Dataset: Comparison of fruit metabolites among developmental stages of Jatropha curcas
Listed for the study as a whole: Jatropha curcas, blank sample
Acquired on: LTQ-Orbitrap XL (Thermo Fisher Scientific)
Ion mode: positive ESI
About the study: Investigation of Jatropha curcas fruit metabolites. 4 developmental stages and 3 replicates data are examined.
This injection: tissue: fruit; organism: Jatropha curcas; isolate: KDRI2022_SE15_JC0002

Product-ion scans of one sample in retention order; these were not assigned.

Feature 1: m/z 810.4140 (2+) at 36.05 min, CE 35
308.1857(3%)
439.1072(2%)
456.2201(2%)
666.1736(14%)
667.0163(3%)
679.8063(26%)
680.5289(38%)
722.6880(14%)
723.5255(3%)
727.9849(5%)
736.6110(100%)
737.4371(17%)
788.1564(15%)
788.9999(3%)
793.2241(5%)
794.0414(3%)
801.8107(38%)
802.5209(20%)
994.3785(5%)
995.4702(3%)
1065.4316(8%)
1066.4517(5%)
1164.4691(19%)
1165.4862(15%)
1166.4612(4%)
1221.5634(8%)
1222.5309(5%)

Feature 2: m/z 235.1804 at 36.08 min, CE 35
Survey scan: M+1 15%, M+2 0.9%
86.0610(100%)
87.1250(6%)
166.1148(2%)

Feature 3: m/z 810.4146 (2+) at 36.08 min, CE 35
308.1599(3%)
456.2268(2%)
665.9160(7%)
666.5568(10%)
679.5762(3%)
680.1852(49%)
681.0858(8%)
722.7442(14%)
723.6048(2%)
728.4153(3%)
736.6860(100%)
737.4495(14%)
788.2090(14%)
788.9066(4%)
793.5819(4%)
802.0379(47%)
802.9519(2%)
994.3745(4%)
995.4263(3%)
1065.5010(8%)
1066.5122(6%)
1164.4443(17%)
1165.5298(14%)
1166.5045(4%)
1221.4950(7%)
1222.5657(7%)
1223.5913(2%)

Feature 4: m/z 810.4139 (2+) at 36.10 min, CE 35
308.1502(5%)
439.2650(3%)
456.1945(5%)
538.2535(3%)
626.3481(3%)
666.1370(20%)
667.0684(4%)
680.0715(90%)
681.1027(13%)
722.3443(12%)
723.1087(13%)
724.0531(3%)
727.6562(9%)
729.1280(2%)
736.3447(97%)
737.1332(100%)
787.8460(17%)
788.5876(17%)
793.3202(12%)
794.3062(4%)
801.7357(21%)
802.4827(5%)
994.4492(8%)
995.5593(3%)
1065.4658(12%)
1066.4395(8%)
1067.5117(4%)
1136.6731(2%)
1164.4543(32%)
1165.4712(19%)
1166.5747(6%)
1221.4709(13%)
1222.5618(8%)
1223.5918(4%)
1358.6962(2%)
1359.6068(2%)

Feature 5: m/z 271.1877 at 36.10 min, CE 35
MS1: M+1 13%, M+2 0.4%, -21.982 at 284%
81.0265(4%)
93.1297(4%)
94.0915(3%)
117.0184(4%)
121.1067(3%)
134.1699(4%)
144.0967(5%)
150.1634(4%)
152.8787(4%)
155.0397(4%)
159.0868(7%)
160.1413(9%)
171.0728(4%)
174.1801(7%)
186.2338(4%)
193.1585(3%)
195.1799(4%)
196.1674(14%)
199.1986(7%)
211.2647(7%)
215.2093(13%)
223.9446(9%)
225.1358(6%)
227.0895(5%)
228.8601(9%)
237.1953(6%)
238.7378(8%)
242.0473(13%)
251.0809(12%)
252.2537(56%)
253.2213(100%)
254.2381(17%)
255.2454(7%)
257.1705(3%)
258.7479(4%)
262.2023(11%)

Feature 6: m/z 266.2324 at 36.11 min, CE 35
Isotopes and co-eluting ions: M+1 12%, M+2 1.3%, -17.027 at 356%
247.2528(3%)
249.0043(100%)

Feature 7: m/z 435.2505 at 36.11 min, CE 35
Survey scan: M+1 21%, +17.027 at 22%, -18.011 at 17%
155.1307(3%)
173.0475(2%)
263.2508(20%)
337.2627(100%)
369.2133(2%)
399.2289(7%)
417.0385(64%)

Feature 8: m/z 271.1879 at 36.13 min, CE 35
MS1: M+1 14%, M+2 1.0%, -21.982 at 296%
95.0527(3%)
109.0992(3%)
143.1642(5%)
150.0675(4%)
155.0537(5%)
169.9443(4%)
172.1048(7%)
173.1501(5%)
174.1831(4%)
180.0994(12%)
196.2037(7%)
198.1373(14%)
206.1310(7%)
207.0592(3%)
211.1565(7%)
212.1520(8%)
213.1097(7%)
214.1080(8%)
215.2491(3%)
222.1656(6%)
224.9416(4%)
226.1087(8%)
229.0486(10%)
230.0836(7%)
231.1564(6%)
234.2168(19%)
236.1752(4%)
242.1273(5%)
249.2041(6%)
251.1265(4%)
252.1947(49%)
253.1651(100%)
254.2747(12%)
255.1237(7%)
259.1533(8%)
262.2691(8%)

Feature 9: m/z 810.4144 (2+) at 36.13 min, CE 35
308.1810(3%)
439.1616(2%)
456.2766(3%)
665.8240(11%)
666.6204(9%)
671.2485(2%)
680.0424(67%)
681.0081(17%)
714.6621(2%)
722.3987(8%)
723.1187(13%)
727.7198(4%)
728.6140(5%)
736.3600(100%)
737.1474(86%)
787.7933(13%)
788.6397(9%)
792.8240(5%)
793.5410(6%)
801.7532(18%)
802.5188(3%)
994.4912(5%)
995.4510(3%)
1065.3994(10%)
1066.4758(6%)
1164.4445(27%)
1165.4858(17%)
1166.5444(5%)
1221.4955(10%)
1222.4420(7%)
1223.4260(3%)

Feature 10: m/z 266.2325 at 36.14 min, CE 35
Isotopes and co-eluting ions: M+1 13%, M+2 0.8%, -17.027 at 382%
247.2867(2%)
249.0242(100%)

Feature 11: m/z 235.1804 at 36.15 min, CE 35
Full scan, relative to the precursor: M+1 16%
86.0790(100%)
87.0452(46%)
151.0141(3%)
166.0930(22%)

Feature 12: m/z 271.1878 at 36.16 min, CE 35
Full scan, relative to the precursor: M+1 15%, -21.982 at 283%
95.0204(5%)
97.0813(13%)
99.0385(7%)
136.1202(10%)
147.1767(17%)
154.8988(10%)
159.0786(10%)
166.9913(7%)
174.1045(19%)
174.9524(13%)
182.1778(10%)
186.0372(7%)
187.0653(6%)
195.7643(30%)
197.1175(10%)
202.0722(7%)
211.2155(7%)
214.1106(5%)
215.1883(20%)
216.1951(5%)
225.0354(14%)
226.9575(9%)
228.1631(7%)
229.0192(8%)
230.8283(21%)
233.9957(9%)
236.1129(5%)
242.2379(5%)
250.8201(19%)
252.2477(50%)
253.1500(100%)
254.2854(19%)
255.3002(15%)
255.9612(5%)
260.2838(12%)
262.1041(9%)

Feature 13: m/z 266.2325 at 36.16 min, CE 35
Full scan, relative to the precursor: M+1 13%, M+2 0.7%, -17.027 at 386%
248.9862(100%)

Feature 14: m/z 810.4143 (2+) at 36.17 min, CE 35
308.1401(4%)
438.9370(3%)
456.2014(3%)
538.3569(4%)
555.2159(3%)
666.1240(22%)
666.9512(4%)
680.0724(86%)
681.0357(16%)
722.6475(22%)
723.6500(5%)
727.2658(2%)
728.0105(8%)
736.3183(78%)
736.9995(100%)
738.0505(7%)
787.6511(2%)
788.2736(23%)
789.5660(3%)
793.2169(11%)
794.0255(6%)
801.9174(21%)
994.3898(7%)
995.4377(4%)
1065.4756(10%)
1066.5002(7%)
1136.5675(2%)
1164.5109(29%)
1165.5090(18%)
1166.4985(6%)
1221.4976(11%)
1222.6049(7%)
1223.4221(3%)
1358.6505(2%)

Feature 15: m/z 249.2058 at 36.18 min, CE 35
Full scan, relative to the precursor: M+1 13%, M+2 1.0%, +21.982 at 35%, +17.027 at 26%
100.9861(4%)
114.9119(22%)
116.0080(27%)
117.0565(3%)
118.1205(5%)
173.0320(37%)
174.0020(100%)
175.9012(3%)
204.0710(3%)
208.0516(5%)
209.1483(2%)
217.8952(3%)
222.0333(3%)
232.1043(10%)
233.0846(2%)

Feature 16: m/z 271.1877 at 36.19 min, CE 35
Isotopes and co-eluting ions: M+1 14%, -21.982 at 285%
127.0241(12%)
131.1759(8%)
141.1794(6%)
143.0043(11%)
145.1530(6%)
147.0813(19%)
151.1528(8%)
157.1598(5%)
158.1785(5%)
163.1574(7%)
177.0870(6%)
180.0465(8%)
195.9058(5%)
197.0389(8%)
200.0931(14%)
204.0599(9%)
205.1290(5%)
210.8843(15%)
213.0226(4%)
215.1826(22%)
225.1999(14%)
228.9673(15%)
230.9658(31%)
234.2793(7%)
235.0303(7%)
238.2394(7%)
239.2409(6%)
241.0916(9%)
241.8500(23%)
249.1565(5%)
252.2296(85%)
253.2558(100%)
254.1388(35%)
255.2397(8%)
260.2787(6%)
261.0993(16%)

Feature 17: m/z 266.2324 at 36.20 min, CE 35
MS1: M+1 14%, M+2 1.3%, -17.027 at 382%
249.0015(100%)

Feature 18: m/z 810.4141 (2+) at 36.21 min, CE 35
308.2957(3%)
665.8300(8%)
666.6440(9%)
680.0402(55%)
681.0484(10%)
722.6020(14%)
723.6017(4%)
728.0264(5%)
736.5645(100%)
737.5399(20%)
787.8799(11%)
788.5257(9%)
792.8268(4%)
793.6400(6%)
801.7993(15%)
994.4624(5%)
995.5112(2%)
1065.4504(9%)
1066.4850(5%)
1164.3982(18%)
1165.4729(12%)
1166.5176(3%)
1221.4868(8%)
1222.5342(7%)

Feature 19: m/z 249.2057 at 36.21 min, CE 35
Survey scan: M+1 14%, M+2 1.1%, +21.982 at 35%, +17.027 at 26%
102.1015(3%)
115.8898(25%)
116.9861(15%)
118.0570(3%)
131.9296(3%)
136.1083(4%)
152.1027(3%)
173.2043(57%)
174.1835(100%)
174.9754(5%)
176.0832(4%)
192.2106(3%)
194.0980(4%)
204.1378(5%)
208.0309(11%)
214.2376(4%)
227.1883(3%)
231.9938(13%)
238.2453(3%)

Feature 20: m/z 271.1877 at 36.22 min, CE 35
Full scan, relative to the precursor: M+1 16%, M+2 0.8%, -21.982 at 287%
97.0347(5%)
99.9975(3%)
123.0229(12%)
131.0774(6%)
134.1366(4%)
149.0637(3%)
155.1974(5%)
174.1941(3%)
175.1678(5%)
177.1360(5%)
183.1491(4%)
189.1458(8%)
197.2416(19%)
200.0554(10%)
203.1442(3%)
203.9868(3%)
206.1311(4%)
210.7844(8%)
213.1882(6%)
214.2012(16%)
220.1004(3%)
224.2796(7%)
229.2186(25%)
230.0524(6%)
231.0062(10%)
239.2750(13%)
242.2313(8%)
243.2236(10%)
244.1248(3%)
244.7748(10%)
251.2942(9%)
252.1597(56%)
253.1156(100%)
254.2834(17%)
255.1467(7%)
256.2655(7%)

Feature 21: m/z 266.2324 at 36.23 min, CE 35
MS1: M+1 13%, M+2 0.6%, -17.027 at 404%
248.9961(100%)

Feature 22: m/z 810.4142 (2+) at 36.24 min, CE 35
308.3093(2%)
456.2640(2%)
665.9477(9%)
666.6078(6%)
671.7686(2%)
680.0618(51%)
681.0721(11%)
722.3856(7%)
723.1013(9%)
727.6789(4%)
736.5731(100%)
737.5820(17%)
787.8710(9%)
788.5399(8%)
793.1971(6%)
794.1342(4%)
801.4843(5%)
802.0900(8%)
994.3995(4%)
995.4168(2%)
1065.4497(7%)
1066.5454(5%)
1164.4639(18%)
1165.5291(11%)
1166.5972(4%)
1221.5244(7%)
1222.5784(6%)
1223.5455(2%)

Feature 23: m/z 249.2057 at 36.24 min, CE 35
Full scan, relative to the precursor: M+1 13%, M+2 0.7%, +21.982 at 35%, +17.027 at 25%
97.0967(2%)
100.9452(9%)
114.9306(46%)
115.9786(41%)
117.0593(7%)
118.0673(8%)
136.1057(6%)
173.1471(64%)
174.0632(100%)
175.1870(5%)
180.0343(7%)
192.2348(3%)
196.0091(2%)
204.1862(3%)
206.1395(3%)
214.2344(9%)
222.1585(8%)
226.9748(3%)
231.9201(41%)
232.8958(3%)
241.2264(6%)

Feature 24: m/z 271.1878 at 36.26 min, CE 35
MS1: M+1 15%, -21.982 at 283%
85.0436(3%)
95.0489(6%)
109.1502(7%)
115.9878(4%)
123.0251(3%)
129.0741(5%)
129.9423(9%)
145.1565(6%)
147.1726(8%)
155.0387(3%)
174.0078(3%)
175.1385(7%)
178.8313(3%)
194.2456(6%)
199.1149(3%)
204.2257(7%)
206.1197(6%)
209.7585(4%)
214.8775(9%)
221.0611(4%)
224.0567(6%)
225.0685(17%)
227.0690(4%)
230.0501(4%)
231.1262(5%)
231.9166(5%)
234.1720(11%)
239.1781(8%)
239.8370(7%)
240.8283(10%)
250.7822(9%)
252.0926(35%)
253.1554(100%)
254.1562(32%)
254.9101(10%)
262.1523(4%)

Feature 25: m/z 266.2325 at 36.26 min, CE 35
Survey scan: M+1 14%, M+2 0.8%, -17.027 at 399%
249.0333(100%)

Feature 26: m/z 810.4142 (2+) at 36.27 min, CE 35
308.3422(3%)
438.9863(3%)
456.1393(3%)
538.3024(2%)
555.2794(2%)
626.2657(2%)
665.9027(11%)
666.5809(11%)
671.4998(4%)
679.9001(50%)
680.6335(47%)
722.3668(11%)
723.0685(13%)
723.9745(2%)
727.7178(8%)
728.5772(2%)
736.3646(100%)
737.0696(92%)
737.9850(7%)
788.1194(24%)
789.0003(5%)
793.2168(9%)
794.0436(6%)
801.8328(23%)
994.3983(7%)
995.4434(5%)
1065.4338(12%)
1066.4343(6%)
1067.5291(3%)
1164.4580(26%)
1165.5393(21%)
1166.5854(5%)
1221.5510(10%)
1222.6292(6%)
1223.5132(4%)
1358.5637(2%)

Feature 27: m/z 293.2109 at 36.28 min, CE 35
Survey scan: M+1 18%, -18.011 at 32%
171.1806(2%)
239.2616(2%)
257.2812(7%)
275.2364(100%)

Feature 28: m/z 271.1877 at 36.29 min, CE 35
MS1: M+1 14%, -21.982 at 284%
78.9349(2%)
107.0521(3%)
121.0941(4%)
122.9825(4%)
137.0931(3%)
147.1436(3%)
152.1291(3%)
153.0915(3%)
177.0834(4%)
186.9267(5%)
191.1020(4%)
194.9934(3%)
206.1329(4%)
211.1438(3%)
211.9567(4%)
213.1382(5%)
222.2159(4%)
224.2029(9%)
225.1311(9%)
226.1846(8%)
227.1563(5%)
229.0425(17%)
230.1538(4%)
231.0890(3%)
235.2886(4%)
235.9187(5%)
239.1466(8%)
241.9226(10%)
249.8312(8%)
252.2038(47%)
253.1967(100%)
254.2718(27%)
257.9758(10%)

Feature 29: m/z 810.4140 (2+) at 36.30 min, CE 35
308.2434(3%)
666.0935(13%)
667.0163(3%)
680.0840(56%)
680.9211(9%)
681.5592(3%)
722.4377(9%)
723.1450(7%)
727.7048(3%)
736.5970(100%)
737.5618(16%)
787.8377(11%)
788.6694(9%)
793.1431(4%)
794.0372(3%)
801.7462(11%)
994.4109(5%)
995.4360(2%)
1065.4634(6%)
1066.4500(4%)
1164.4359(20%)
1165.4729(11%)
1166.5040(5%)
1221.5364(8%)
1222.5347(5%)
1223.5552(2%)

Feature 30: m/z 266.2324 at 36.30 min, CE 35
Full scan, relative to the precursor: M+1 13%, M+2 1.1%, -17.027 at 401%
247.2530(2%)
249.0120(100%)
